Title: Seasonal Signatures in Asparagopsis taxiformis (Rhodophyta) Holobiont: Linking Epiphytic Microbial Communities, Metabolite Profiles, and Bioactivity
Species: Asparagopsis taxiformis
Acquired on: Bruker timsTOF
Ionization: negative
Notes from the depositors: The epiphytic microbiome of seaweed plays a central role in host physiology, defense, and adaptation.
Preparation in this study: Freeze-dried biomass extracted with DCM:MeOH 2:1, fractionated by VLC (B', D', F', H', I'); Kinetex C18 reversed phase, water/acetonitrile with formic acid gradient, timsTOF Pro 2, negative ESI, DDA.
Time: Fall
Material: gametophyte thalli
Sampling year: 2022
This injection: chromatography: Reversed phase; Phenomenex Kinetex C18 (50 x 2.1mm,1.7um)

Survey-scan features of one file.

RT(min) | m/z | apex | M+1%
7.48 | 650.5717 | 2.0e4 | 14
7.48 | 648.5736 | 1.0e4 | 12
7.53 | 694.5212 | 2.8e4 | 11
7.53 | 632.6056 | 1.5e4 | 15
7.53 | 538.6638 | 1.5e4 | 13
7.53 | 692.5233 | 1.1e4 | 15
7.53 | 700.5152 | 1.1e4 | 14
7.53 | 536.6661 | 9.9e3 | 11
7.53 | 794.4562 | 9.9e3 | 16
7.53 | 494.6741 | 9.4e3 | -
7.55 | 696.5192 | 3.4e4 | 14
7.55 | 280.8285 | 1.9e4 | -
7.55 | 282.8263 | 9.0e3 | -
7.57 | 278.8304 | 9.6e3 | -
7.66 | 473.2831 | 1.6e4 | 28
7.74 | 768.8730 | 1.2e4 | 26
7.76 | 299.2023 | 3.9e4 | 23
7.80 | 289.0101 | 1.9e4 | -
7.86 | 239.2021 | 1.0e4 | -
7.88 | 233.1552 | 3.0e4 | 17
7.90 | 255.2335 | 4.9e4 | 19
7.90 | 588.6693 | 1.7e4 | 12
7.92 | 590.6675 | 3.4e4 | 12
7.92 | 594.6638 | 1.6e4 | 13
7.98 | 227.2021 | 2.0e5 | 14
7.98 | 592.5664 | 1.0e4 | -
7.98 | 594.5642 | 1.0e4 | -
8.00 | 491.3230 | 1.9e4 | 27
8.00 | 551.3440 | 1.7e4 | 29
8.03 | 638.5140 | 2.8e4 | 11
8.03 | 636.5160 | 2.2e4 | -
8.03 | 242.7904 | 1.2e4 | -
8.03 | 634.5180 | 1.0e4 | -
8.03 | 642.5101 | 8.6e3 | -
8.08 | 240.7925 | 9.8e3 | -
8.10 | 250.1454 | 8.6e3 | -
8.29 | 205.1601 | 2.3e5 | 16
8.33 | 253.2179 | 1.6e5 | 18
8.38 | 291.1972 | 1.8e4 | 23
8.38 | 281.2491 | 1.2e4 | 22
8.47 | 241.2176 | 1.4e5 | 18
8.49 | 764.9210 | 2.3e4 | 22
8.49 | 800.8975 | 1.7e4 | 25
8.52 | 414.9065 | 2.2e4 | -
8.55 | 279.2333 | 6.3e4 | 22
8.55 | 353.3063 | 2.5e4 | 25
8.65 | 301.2175 | 2.0e4 | 23
8.69 | 439.3064 | 8.8e3 | 32
8.71 | 477.3044 | 1.8e4 | -
8.74 | 465.3051 | 1.3e4 | 32
8.77 | 305.1978 | 6.1e4 | 24
8.77 | 267.2332 | 3.7e4 | 16
8.77 | 351.2906 | 1.4e4 | -
8.77 | 412.3433 | 1.4e4 | -
8.77 | 352.3219 | 1.2e4 | -
8.80 | 356.2813 | 1.5e4 | -
8.82 | 690.2837 | 5.1e4 | 31
8.85 | 284.2600 | 1.6e4 | 24
8.85 | 372.9635 | 1.5e4 | -
8.88 | 479.3205 | 5.2e4 | 30
8.96 | 255.2333 | 2.1e6 | 17
8.96 | 585.5289 | 2.4e4 | 44
9.04 | 493.3361 | 1.9e4 | 35
9.10 | 303.2333 | 3.9e4 | 20
9.13 | 700.3244 | 1.4e5 | 31
9.13 | 516.2883 | 1.5e4 | 30
9.16 | 281.2489 | 4.3e5 | 21
9.16 | 686.3087 | 1.7e5 | 31
9.16 | 655.4215 | 8.7e4 | 43
9.16 | 172.9106 | 4.4e4 | -
9.16 | 680.3182 | 2.2e4 | 35
9.16 | 640.3031 | 1.3e4 | 30
9.16 | 691.3981 | 1.1e4 | -
9.16 | 596.9669 | 1.0e4 | -
9.16 | 124.9245 | 1.0e4 | -
9.16 | 594.9696 | 8.6e3 | -
9.16 | 331.0571 | 8.5e3 | -
9.20 | 295.2644 | 1.5e4 | 21
9.26 | 695.3116 | 2.9e5 | 38
9.26 | 681.2962 | 9.2e4 | 38
9.29 | 460.3463 | 1.3e4 | -
9.32 | 126.9051 | 1.7e6 | -
9.32 | 288.7788 | 8.9e4 | -
9.32 | 782.8871 | 4.5e4 | 22
9.32 | 290.7758 | 2.8e4 | -
9.32 | 818.8635 | 2.2e4 | 22
9.39 | 407.2656 | 1.1e5 | 30
9.39 | 574.4514 | 9.2e3 | 37
9.42 | 467.2868 | 3.5e4 | 33
9.45 | 269.2489 | 1.4e5 | 18
9.45 | 453.2711 | 2.5e4 | 35
9.48 | 443.2423 | 2.8e4 | 33
9.51 | 479.3746 | 5.9e4 | -
9.51 | 465.3593 | 9.7e3 | -
9.54 | 658.2778 | 3.1e4 | 31
9.54 | 672.2933 | 2.3e4 | 29
9.54 | 547.4052 | 1.1e4 | -
9.57 | 591.4303 | 1.9e4 | 34
9.57 | 242.1766 | 1.3e4 | -
9.57 | 157.1235 | 8.5e3 | -
9.61 | 765.4829 | 8.2e4 | 43
9.67 | 575.4354 | 1.8e4 | -
9.67 | 567.3900 | 1.0e4 | 31
9.70 | 295.2646 | 1.3e5 | 21
9.73 | 561.4194 | 3.9e4 | 32
9.73 | 339.3272 | 9.9e3 | 22
9.76 | 784.9006 | 9.1e3 | 28
9.79 | 616.4617 | 1.0e4 | -
9.83 | 653.2479 | 9.5e3 | -
9.86 | 686.3083 | 7.3e5 | 30
9.86 | 700.3240 | 5.2e5 | 31
9.86 | 312.2909 | 7.3e4 | 20
9.86 | 516.2881 | 7.1e4 | 28
9.86 | 640.3030 | 6.1e4 | 29
9.86 | 658.2770 | 5.8e4 | 29
9.86 | 672.2927 | 4.5e4 | 30
9.86 | 476.2758 | 3.1e4 | 29
9.86 | 496.2820 | 2.9e4 | 30
9.86 | 556.3009 | 2.4e4 | 32
9.86 | 680.3174 | 2.3e4 | 32
9.86 | 676.2782 | 2.2e4 | 30
9.86 | 405.0367 | 1.7e4 | 11
9.86 | 391.0212 | 1.6e4 | -
9.86 | 332.2972 | 1.5e4 | 22
9.86 | 473.2825 | 1.2e4 | -
9.86 | 666.3019 | 1.2e4 | 35
9.86 | 536.2945 | 1.0e4 | 31
9.86 | 345.0156 | 9.5e3 | -
9.86 | 305.0031 | 9.4e3 | -
9.89 | 575.4350 | 1.1e5 | 36
9.89 | 417.3226 | 1.1e4 | -
9.92 | 283.2644 | 1.1e6 | 19
9.92 | 613.5599 | 2.8e4 | 49
9.98 | 793.5147 | 3.2e4 | 48
10.05 | 629.4458 | 8.7e3 | 42
10.08 | 445.3686 | 1.3e4 | 26
10.08 | 405.2864 | 9.0e3 | -
10.11 | 589.4515 | 1.7e4 | 39
10.20 | 376.2966 | 2.5e4 | -
10.20 | 720.2946 | 9.6e3 | 38
10.23 | 451.2932 | 1.3e4 | 30
10.23 | 575.4716 | 1.2e4 | 43
10.23 | 815.3997 | 9.8e3 | 39
10.27 | 112.9857 | 2.1e4 | -
10.27 | 309.2804 | 1.7e4 | -
10.30 | 311.2960 | 5.2e4 | -
10.30 | 670.5090 | 2.5e4 | 40
10.30 | 515.4145 | 1.2e4 | -
10.33 | 375.2938 | 9.2e4 | -
10.33 | 697.4076 | 1.0e4 | 43
10.39 | 519.3909 | 3.5e5 | 39
10.39 | 819.3502 | 2.2e4 | 45
10.39 | 829.4153 | 1.3e4 | 44
10.42 | 686.3089 | 3.3e5 | 31
10.42 | 700.3246 | 2.2e5 | 30
10.42 | 631.4617 | 2.2e4 | 39
10.42 | 676.2773 | 2.1e4 | 31
10.42 | 297.2802 | 1.8e4 | 20
10.42 | 655.4222 | 1.4e4 | 47
10.42 | 405.0371 | 9.6e3 | -
10.42 | 332.2971 | 8.7e3 | 26
10.45 | 657.4772 | 4.7e4 | 40
10.49 | 596.9675 | 1.1e4 | 26
10.49 | 594.9703 | 1.0e4 | -
10.52 | 389.3094 | 2.3e5 | 28
10.55 | 645.4774 | 3.0e5 | 40
10.55 | 833.3656 | 4.4e4 | 41
10.55 | 668.3184 | 2.4e4 | 32
10.55 | 682.3332 | 1.9e4 | 36
10.58 | 329.2886 | 1.1e5 | 26
10.58 | 671.4927 | 8.8e4 | 43
10.61 | 727.4171 | 1.1e4 | 49
10.64 | 704.2989 | 7.2e5 | 31
10.64 | 509.3619 | 1.5e5 | 36
10.64 | 677.5497 | 1.2e5 | 50
10.64 | 695.2737 | 3.8e4 | -
10.64 | 680.5503 | 2.6e4 | -
10.64 | 587.3395 | 2.4e4 | 46
10.64 | 653.4592 | 1.9e4 | 55
10.64 | 409.0117 | 1.6e4 | 10
10.64 | 697.2704 | 1.3e4 | -
10.67 | 718.3145 | 1.6e6 | 30
10.67 | 312.2910 | 3.4e5 | 21
10.67 | 423.0273 | 7.2e4 | 11
10.67 | 326.2702 | 2.7e4 | 23
10.67 | 598.2751 | 1.7e4 | 33
10.67 | 623.4528 | 1.1e4 | -
10.70 | 659.4924 | 1.6e5 | 42
10.70 | 551.3628 | 2.2e4 | -
10.70 | 725.4387 | 1.5e4 | 38
10.70 | 311.2957 | 1.4e4 | -
10.74 | 701.5940 | 4.1e5 | 53
10.74 | 533.4064 | 2.8e5 | 41
10.74 | 641.5732 | 8.2e4 | -
10.74 | 593.3738 | 3.3e4 | -
10.74 | 711.4222 | 1.4e4 | 46
10.74 | 715.6097 | 1.3e4 | -
10.77 | 473.3853 | 3.8e5 | 36
10.77 | 618.4847 | 5.4e4 | -
10.77 | 162.9826 | 1.4e4 | -
10.77 | 547.4221 | 9.1e3 | 43
10.77 | 417.3408 | 9.0e3 | 31
10.80 | 713.4376 | 1.7e4 | 44
10.83 | 305.1978 | 6.8e4 | 25
10.83 | 336.3272 | 6.1e4 | 22
10.83 | 449.2946 | 5.5e4 | 39
10.83 | 1175.7758 | 4.2e4 | 81
10.83 | 396.3484 | 1.9e4 | 29
10.86 | 716.6035 | 1.2e4 | 56
10.86 | 847.3811 | 9.3e3 | -
10.89 | 617.4824 | 1.1e5 | -
10.92 | 533.3522 | 6.3e4 | 43
10.92 | 654.3027 | 4.9e4 | 30
10.92 | 642.5758 | 4.3e4 | 34
10.92 | 239.0779 | 4.1e4 | 17
10.92 | 785.6694 | 3.1e4 | 62
10.92 | 484.3059 | 3.1e4 | 25
10.92 | 685.5081 | 1.7e4 | 42
10.92 | 594.3763 | 1.5e4 | -
10.92 | 462.3594 | 1.4e4 | -
10.92 | 380.7143 | 1.3e4 | -
10.92 | 726.6252 | 1.0e4 | 41
10.92 | 729.6259 | 9.5e3 | -
10.95 | 687.5786 | 3.0e5 | 54
10.95 | 619.4836 | 2.3e4 | -
10.95 | 680.6201 | 1.6e4 | 48
10.95 | 787.5574 | 1.0e4 | 43
10.95 | 677.4491 | 1.0e4 | 59
10.98 | 694.2706 | 1.3e5 | -
10.98 | 679.5486 | 6.2e4 | -
10.98 | 696.2684 | 4.7e4 | -
10.98 | 579.3578 | 2.7e4 | 42
10.98 | 365.1644 | 1.6e4 | 31
10.98 | 552.3647 | 1.0e4 | 55
10.98 | 681.5503 | 9.0e3 | -
10.98 | 715.4179 | 8.6e3 | 42
11.01 | 915.5988 | 2.7e5 | 62
11.01 | 493.3900 | 1.2e5 | 33
11.01 | 961.6039 | 4.9e4 | 63
11.01 | 228.8331 | 3.9e4 | 4
11.01 | 951.5753 | 3.8e4 | 60
11.01 | 479.3745 | 3.3e4 | 33
11.01 | 100.9337 | 3.1e4 | -
11.01 | 662.3277 | 2.3e4 | 34
11.01 | 648.3116 | 2.0e4 | 33
11.01 | 668.3181 | 1.7e4 | 34
11.01 | 913.5831 | 1.2e4 | -
11.04 | 311.2961 | 6.2e4 | -
11.08 | 114.9341 | 4.8e4 | -
11.08 | 689.5037 | 2.0e4 | 48
11.08 | 226.8350 | 2.0e4 | -
11.10 | 116.9285 | 9.6e5 | -
11.10 | 117.9287 | 1.1e5 | -
11.10 | 673.5086 | 7.2e4 | 40
11.10 | 529.4629 | 5.5e4 | 39
11.10 | 337.3117 | 2.2e4 | 23
11.10 | 690.5811 | 2.0e4 | -
11.13 | 130.9443 | 1.3e4 | -
11.16 | 623.4534 | 1.6e4 | 32
11.16 | 158.9392 | 8.8e3 | -
11.18 | 434.3090 | 2.6e4 | 25
11.24 | 483.3250 | 1.9e4 | -
11.24 | 473.2960 | 1.0e4 | 29
11.27 | 460.3437 | 1.8e4 | 42
11.30 | 282.2808 | 7.1e4 | 21
11.30 | 672.2741 | 1.5e4 | 30
11.32 | 686.3092 | 4.0e5 | 30
11.32 | 700.3247 | 2.3e5 | 32
11.32 | 516.2884 | 1.8e4 | 29
11.32 | 640.3034 | 1.3e4 | 37
11.43 | 497.3406 | 6.9e4 | 33
11.43 | 483.3248 | 3.6e4 | 31
11.56 | 236.9166 | 1.3e4 | -
11.60 | 238.9125 | 9.7e3 | -
11.67 | 118.9247 | 4.1e4 | -
11.67 | 200.8933 | 3.9e4 | -
11.67 | 122.9697 | 2.0e4 | -
11.69 | 216.8542 | 1.2e4 | -
11.71 | 276.8752 | 4.4e4 | -
11.71 | 278.8718 | 1.3e4 | -
11.71 | 198.8977 | 1.2e4 | -
11.75 | 134.8949 | 1.0e5 | -
11.75 | 136.8921 | 3.7e4 | -
11.75 | 135.8950 | 1.3e4 | -
11.75 | 277.8752 | 9.0e3 | -
12.19 | 194.9061 | 4.9e4 | -
12.19 | 206.9503 | 1.3e4 | -
12.21 | 400.8686 | 2.3e4 | -
12.21 | 440.8610 | 1.2e4 | -
12.21 | 312.9148 | 1.1e4 | -
12.24 | 334.8968 | 2.4e4 | -
12.24 | 228.9322 | 1.8e4 | -
12.28 | 188.9396 | 2.5e4 | -
12.30 | 294.9043 | 1.6e4 | -
12.30 | 244.8752 | 9.2e3 | -
13.72 | 239.0781 | 3.5e4 | 18
13.72 | 261.0602 | 8.6e3 | 22
13.75 | 293.1765 | 4.8e4 | 19
13.75 | 236.1060 | 1.6e4 | -
13.75 | 221.1548 | 9.9e3 | -
13.95 | 235.1217 | 9.3e3 | -
14.33 | 365.1643 | 1.0e4 | 30
14.41 | 473.3853 | 1.2e4 | -
14.44 | 305.1978 | 2.5e4 | 25
14.49 | 407.2655 | 2.8e4 | -
14.51 | 329.2885 | 1.6e4 | -
14.53 | 389.3094 | 1.5e4 | -
14.54 | 134.8948 | 1.2e4 | -
14.56 | 443.2421 | 1.1e4 | -
14.58 | 690.2834 | 1.1e4 | -
14.63 | 205.1598 | 4.7e4 | 16
14.74 | 227.2021 | 2.1e4 | 16
